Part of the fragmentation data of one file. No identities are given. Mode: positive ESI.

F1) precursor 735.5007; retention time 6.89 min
735.4929 : 124
301.0497 : 26
186.0786 : 22
185.0773 : 76
184.0731 : 999
124.9993 : 99
104.1079 : 31
86.0971 : 222
60.0816 : 45
59.0496 : 28

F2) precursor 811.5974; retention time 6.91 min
186.0760 : 36
185.0774 : 109
184.0731 : 999
124.9995 : 147
104.1077 : 44
86.0971 : 275
71.0738 : 24
60.0816 : 48

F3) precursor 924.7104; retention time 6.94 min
404.3625 : 57
403.3593 : 476
341.2711 : 64
184.0729 : 57
147.1207 : 35
104.1074 : 23
85.0290 : 999
71.0859 : 20

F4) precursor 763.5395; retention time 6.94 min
301.0217 : 22
185.0775 : 85
184.0733 : 999
124.9994 : 119
104.1076 : 23
86.0972 : 213
60.0817 : 42

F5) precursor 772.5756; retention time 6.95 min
438.2999 : 115
420.2863 : 122
364.2593 : 73
284.2938 : 370
267.2875 : 94
266.2860 : 999
184.0733 : 242
155.0109 : 80
84.0811 : 109
69.0706 : 50

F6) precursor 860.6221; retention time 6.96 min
438.2990 : 129
420.2864 : 145
364.2597 : 69
284.2937 : 401
267.2870 : 113
266.2859 : 999
184.0734 : 45
155.0106 : 93
84.0810 : 133
69.0705 : 44

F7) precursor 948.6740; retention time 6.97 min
438.2995 : 149
420.2865 : 139
364.2597 : 67
284.2937 : 414
267.2880 : 119
266.2860 : 999
184.0729 : 46
155.0104 : 96
104.1076 : 48
84.0810 : 102

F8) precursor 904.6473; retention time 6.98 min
438.2994 : 134
420.2863 : 146
364.2598 : 64
339.2916 : 45
284.2937 : 421
267.2876 : 80
266.2860 : 999
155.0107 : 97
84.0809 : 103
69.0704 : 42

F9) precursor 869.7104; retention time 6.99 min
433.2216 : 26
404.3632 : 45
403.3605 : 463
341.2660 : 61
301.0497 : 38
184.0728 : 113
147.1208 : 22
86.0970 : 37
85.0290 : 999

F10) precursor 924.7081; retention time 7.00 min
404.3609 : 61
403.3606 : 434
341.2722 : 55
301.0273 : 29
184.0722 : 39
147.1208 : 27
104.1075 : 35
85.0290 : 999

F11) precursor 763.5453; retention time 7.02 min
763.5495 : 444
301.0553 : 31
186.0787 : 29
185.0773 : 95
184.0729 : 999
124.9990 : 119
86.0969 : 235
60.0815 : 47

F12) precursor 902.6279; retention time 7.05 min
339.2899 : 656
326.7548 : 114
301.0441 : 396
301.0105 : 202
184.0731 : 999
124.9994 : 142
111.9886 : 121
86.0970 : 224

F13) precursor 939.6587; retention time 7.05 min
358.7479 : 361
301.0553 : 775
301.0161 : 697
184.0732 : 999
133.1784 : 384
104.1076 : 758

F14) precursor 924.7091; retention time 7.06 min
404.3632 : 57
403.3610 : 527
341.2656 : 47
301.0273 : 55
184.0732 : 92
104.1076 : 47
86.0970 : 25
86.0327 : 28
85.0290 : 999
71.0860 : 28

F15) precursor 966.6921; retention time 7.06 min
812.4613 : 282
314.2776 : 291
301.0497 : 733
301.0105 : 347
295.6997 : 288
227.1999 : 341
184.0732 : 812
159.1375 : 377
104.1076 : 767
89.0607 : 999

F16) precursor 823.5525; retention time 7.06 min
823.5620 : 292
522.5112 : 114
301.0441 : 341
184.0729 : 999
124.9994 : 175
86.0970 : 243
58.9368 : 95

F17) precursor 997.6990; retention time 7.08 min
997.7064 : 999
709.1756 : 49
672.4504 : 49
503.7845 : 56
313.1086 : 43
301.0497 : 138
218.1006 : 44
184.0732 : 94
115.0750 : 58
104.1076 : 76

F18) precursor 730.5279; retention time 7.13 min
301.0217 : 25
185.0772 : 36
184.0733 : 999
124.9996 : 115
104.1076 : 37
86.0971 : 208
71.0860 : 38
60.0815 : 47
59.0496 : 26
57.0705 : 27

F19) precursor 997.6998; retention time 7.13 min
997.6989 : 999
301.0329 : 41
224.7566 : 15
184.0732 : 37
153.9963 : 14
117.0916 : 35
110.8598 : 31
110.8510 : 38
87.0438 : 18
70.9530 : 17

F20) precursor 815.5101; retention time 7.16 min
815.5043 : 452
729.4042 : 74
463.2547 : 29
375.2001 : 26
199.0948 : 30
185.0778 : 71
184.0732 : 999
124.9996 : 119
86.0972 : 208
60.0816 : 41

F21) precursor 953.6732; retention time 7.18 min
953.6766 : 999
913.6003 : 13
897.2520 : 14
846.2985 : 17
476.5041 : 13
301.0273 : 36
184.0732 : 31
105.9599 : 35
93.8644 : 13
71.0860 : 23

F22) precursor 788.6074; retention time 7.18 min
301.0217 : 26
185.0772 : 48
184.0731 : 999
124.9995 : 122
104.1076 : 21
86.0971 : 222
60.0816 : 41

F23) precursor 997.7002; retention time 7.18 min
997.6990 : 999
347.7660 : 17
333.6922 : 18
301.0329 : 47
184.0732 : 17
117.0916 : 23
110.9639 : 18
110.8523 : 33
71.0860 : 17

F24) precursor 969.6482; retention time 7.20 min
969.6522 : 999
778.7673 : 92
301.0497 : 130
184.0732 : 237
91.1176 : 80

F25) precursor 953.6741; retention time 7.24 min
953.6766 : 999
308.1426 : 15
301.0217 : 49
259.8376 : 19
184.0732 : 25
133.0860 : 17
105.9669 : 23
105.9599 : 36
89.0598 : 35

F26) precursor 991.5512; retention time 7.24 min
508.2701 : 171
507.2752 : 999
184.0732 : 22
117.0916 : 31
104.1076 : 29
89.0607 : 37
87.0447 : 22
71.0860 : 266

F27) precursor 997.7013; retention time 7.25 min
997.7072 : 999
797.9657 : 64
629.1193 : 68
301.0273 : 166
184.0732 : 100
133.1009 : 65
117.0916 : 84
115.0763 : 68
89.0598 : 125
71.0860 : 166

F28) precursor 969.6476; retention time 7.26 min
969.6572 : 999
342.3102 : 158
341.2994 : 161
301.0273 : 419
184.0732 : 306
85.0291 : 149

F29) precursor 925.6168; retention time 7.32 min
925.6147 : 999
671.2913 : 147
301.0553 : 338
204.1597 : 142
184.0732 : 405
167.1032 : 138
112.1133 : 127
91.0579 : 209
85.0291 : 604

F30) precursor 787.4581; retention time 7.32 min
186.0786 : 37
185.0768 : 89
184.0727 : 999
125.0006 : 152
87.1005 : 23
86.0969 : 255
71.0860 : 22
60.0815 : 45
59.0501 : 28
57.0705 : 35

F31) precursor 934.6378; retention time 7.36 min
527.3022 : 409
471.2343 : 651
415.1717 : 718
301.0497 : 260
219.1728 : 682
184.0732 : 220
163.1109 : 999
149.0593 : 220
107.0501 : 495
83.0501 : 298

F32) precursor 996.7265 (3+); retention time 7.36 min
1009.0266 : 51
996.7263 : 999
642.0717 : 48
451.6901 : 53
349.1417 : 47
301.0218 : 164
278.5571 : 52
233.1755 : 59
225.0391 : 69

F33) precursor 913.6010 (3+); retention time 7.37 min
913.6008 : 999
492.5301 : 31
403.3614 : 37
301.0498 : 47
242.2866 : 89

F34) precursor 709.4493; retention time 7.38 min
709.4594 : 999
301.0441 : 34
301.0105 : 15
214.2520 : 17
184.0724 : 70
170.9049 : 14
100.9594 : 14
86.0970 : 27

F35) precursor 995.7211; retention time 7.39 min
995.7122 : 999
609.3224 : 69
301.0497 : 149
184.0732 : 66
104.1076 : 59
77.9728 : 53
71.0860 : 98

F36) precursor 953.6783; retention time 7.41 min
953.6766 : 999
890.5101 : 111
784.8923 : 109
499.0836 : 98
317.2350 : 106
316.2305 : 117
214.9370 : 96
95.0858 : 111
89.0607 : 155
71.0860 : 162

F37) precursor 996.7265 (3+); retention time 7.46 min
1997.6268 : 28
1798.5022 : 25
1797.9292 : 26
1322.9922 : 27
996.7193 : 999
927.1789 : 33
301.0498 : 32
301.0162 : 44
233.1755 : 35

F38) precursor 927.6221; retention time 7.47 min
927.6102 : 999
301.0273 : 191
196.8168 : 79
184.0732 : 194
139.8770 : 72
104.1076 : 73
91.0579 : 129
85.0291 : 137
73.0475 : 110
71.0860 : 84

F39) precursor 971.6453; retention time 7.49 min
971.6365 : 999
508.8849 : 65
301.0441 : 188
271.2956 : 55
267.2168 : 53
184.0732 : 66
180.8663 : 60
89.0607 : 72
71.0860 : 59

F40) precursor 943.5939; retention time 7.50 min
943.5852 : 999
660.8835 : 184
584.7878 : 160
301.0497 : 436
187.0058 : 142
184.0732 : 447

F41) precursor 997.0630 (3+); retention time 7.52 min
2543.6614 : 615
615.8000 : 451
456.9081 : 420
301.0554 : 594
301.0218 : 999
292.9301 : 396
284.7575 : 390
233.1755 : 812

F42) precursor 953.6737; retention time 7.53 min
953.6769 : 999
301.0609 : 149
301.0161 : 235
297.2451 : 91
184.0732 : 136
104.1076 : 119
95.0858 : 84
89.0607 : 185
87.0447 : 135
71.0860 : 95

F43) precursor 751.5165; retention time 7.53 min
751.5086 : 999
523.3198 : 6
301.0216 : 6
187.8708 : 11
184.0726 : 18
89.0598 : 7
86.0970 : 5
71.0860 : 17
59.0497 : 18
57.0706 : 14

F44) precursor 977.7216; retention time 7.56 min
620.5517 : 384
301.0217 : 999
250.2169 : 399
193.9438 : 365
185.1529 : 511
184.0732 : 511
117.0916 : 584
115.0763 : 523
87.0447 : 387
69.0710 : 363

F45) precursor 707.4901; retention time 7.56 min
707.4955 : 999
479.2853 : 6
184.0731 : 16
176.8833 : 6
176.8631 : 9
57.0705 : 6

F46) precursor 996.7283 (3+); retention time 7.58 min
1320.4645 : 32
996.7191 : 999
883.6749 : 29
301.0386 : 115

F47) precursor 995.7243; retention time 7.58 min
995.7136 : 999
885.3690 : 65
556.1312 : 65
433.0378 : 62
371.3008 : 65
305.8560 : 55
301.0385 : 190
270.7878 : 68
78.0853 : 55

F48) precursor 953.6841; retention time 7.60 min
953.6746 : 999
817.6320 : 199
783.9254 : 185
594.2993 : 183
439.6619 : 196
415.6993 : 180
301.0273 : 669
227.9407 : 185
184.0732 : 229
71.0860 : 234

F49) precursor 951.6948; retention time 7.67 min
951.6890 : 999
860.5903 : 79
409.4206 : 79
301.0385 : 322
247.0270 : 75
184.0732 : 138

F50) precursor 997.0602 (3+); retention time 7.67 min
1987.8864 : 383
1805.1528 : 356
491.6863 : 338
301.0610 : 453
301.0218 : 999
270.9363 : 332

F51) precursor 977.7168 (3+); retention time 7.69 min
2024.6388 : 474
883.8441 : 467
709.8859 : 455
695.3912 : 466
464.4334 : 524
301.0610 : 739
301.0218 : 999

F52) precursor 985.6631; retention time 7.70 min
985.6639 : 999
579.9900 : 33
365.8845 : 31
341.3130 : 32
332.9019 : 31
301.0441 : 61
301.0105 : 42
148.0930 : 29
89.0598 : 38
87.0447 : 35

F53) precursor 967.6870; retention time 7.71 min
967.6769 : 999
808.4489 : 24
301.0161 : 54
184.0732 : 57
133.0844 : 29
89.0598 : 84
87.0447 : 39
71.0860 : 62

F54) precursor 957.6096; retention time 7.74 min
957.6146 : 999
915.5302 : 132
506.9311 : 114
301.0497 : 300
301.0161 : 142
201.9820 : 116
184.0732 : 168
117.0916 : 178
115.0763 : 321
87.0447 : 127

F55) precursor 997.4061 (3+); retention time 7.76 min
1936.2969 : 77
795.5276 : 70
355.0710 : 75
345.2664 : 115
344.2623 : 999
327.2373 : 76
301.0498 : 111
255.2151 : 81
236.2364 : 72
233.1755 : 154

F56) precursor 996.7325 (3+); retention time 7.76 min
996.7255 : 503
359.0254 : 57
345.2664 : 128
344.2630 : 999
327.2373 : 66
301.0330 : 206
298.2545 : 89
217.4934 : 51

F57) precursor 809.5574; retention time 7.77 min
809.5593 : 999
301.0441 : 18
185.0773 : 71
184.0730 : 794
124.9995 : 122
104.1076 : 19
89.9478 : 28
86.0971 : 201
71.0860 : 18
60.0816 : 38

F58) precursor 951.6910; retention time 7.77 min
951.6965 : 999
883.1672 : 50
364.3117 : 47
301.0441 : 91
291.0233 : 48
184.0732 : 46
119.0862 : 52
93.0700 : 45
89.0598 : 134
67.0549 : 55

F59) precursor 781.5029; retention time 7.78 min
781.5034 : 160
184.0731 : 999
146.9812 : 30
124.9995 : 118
86.0972 : 225
60.0816 : 37

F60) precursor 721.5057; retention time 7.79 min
721.4984 : 999
493.2935 : 5
301.0497 : 7
184.0731 : 8
59.0496 : 5
57.0705 : 6

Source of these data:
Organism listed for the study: Rattus norvegicus
Acquired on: Thermo Q Exactive HF-X Orbitrap
Sample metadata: method: positive ion mode, reversed phase HSS T3; material: Rat H9C2 cell line; chromatography: Reversed phase; ACQUITY UPLC HSS T3 (100 x 2.1mm,1.8um)
Study: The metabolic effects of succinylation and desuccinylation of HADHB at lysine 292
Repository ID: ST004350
